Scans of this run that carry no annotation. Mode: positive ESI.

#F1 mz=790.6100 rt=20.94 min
184.0732 <100>;
185.0768 <38>;
186.0775 <34>;
187.0809 <7>

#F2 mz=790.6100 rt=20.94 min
184.0618 <100>;
185.0512 <47>;
186.0639 <35>;
187.0505 <8>

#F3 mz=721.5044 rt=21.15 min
184.0767 <100>;
185.1720 <15>;
186.1481 <5>;
297.1585 <4>;
469.4344 <4>;
575.7499 <11>;
580.5492 <6>;
596.5501 <5>;
597.5773 <34>;
611.6201 <7>;
647.5034 <5>;
661.4600 <9>;
663.7534 <9>;
677.6467 <7>;
691.4512 <5>;
703.5900 <10>

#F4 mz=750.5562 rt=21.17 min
146.9817 <12>;
184.0731 <100>;
185.0767 <22>;
186.0776 <8>

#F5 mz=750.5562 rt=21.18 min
184.0616 <100>;
185.0425 <22>;
186.0959 <4>;
364.3683 <11>;
390.3153 <13>;
392.3141 <11>;
625.5555 <82>;
626.5549 <60>;
651.6185 <5>;
663.4847 <8>;
706.6179 <5>;
707.6621 <5>;
732.6801 <9>

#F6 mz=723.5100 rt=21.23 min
184.1939 <25>;
185.0937 <17>;
186.0958 <5>;
255.2292 <7>;
345.3515 <6>;
482.3799 <5>;
576.6767 <7>;
577.7825 <8>;
593.4858 <5>;
598.7239 <23>;
599.5941 <66>;
603.7946 <9>;
608.3618 <6>;
625.6844 <86>;
663.5499 <71>;
664.5638 <100>;
677.4802 <5>;
679.4783 <6>;
680.7087 <7>;
705.0317 <12>;
705.7022 <30>;
706.6223 <20>

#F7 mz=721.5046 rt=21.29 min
184.0731 <100>;
185.0768 <31>;
186.0776 <16>

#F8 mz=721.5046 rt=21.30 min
184.0382 <100>;
185.0480 <27>;
186.2219 <14>;
480.4290 <5>;
575.6619 <4>;
597.2148 <5>

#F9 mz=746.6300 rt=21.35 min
184.1024 <100>;
185.0585 <17>;
604.6848 <7>;
605.6267 <42>;
728.7749 <8>

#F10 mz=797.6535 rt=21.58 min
184.0324 <100>;
185.0511 <4>;
737.5610 <7>;
738.5800 <5>;
779.7036 <13>

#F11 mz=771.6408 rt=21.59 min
184.0937 <100>;
711.6174 <19>;
712.6154 <5>;
753.7391 <11>

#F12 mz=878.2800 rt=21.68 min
237.1344 <18>;
607.2303 <5>;
828.4543 <13>;
829.3876 <100>

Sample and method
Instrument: LTQ Velos ETD
Preparation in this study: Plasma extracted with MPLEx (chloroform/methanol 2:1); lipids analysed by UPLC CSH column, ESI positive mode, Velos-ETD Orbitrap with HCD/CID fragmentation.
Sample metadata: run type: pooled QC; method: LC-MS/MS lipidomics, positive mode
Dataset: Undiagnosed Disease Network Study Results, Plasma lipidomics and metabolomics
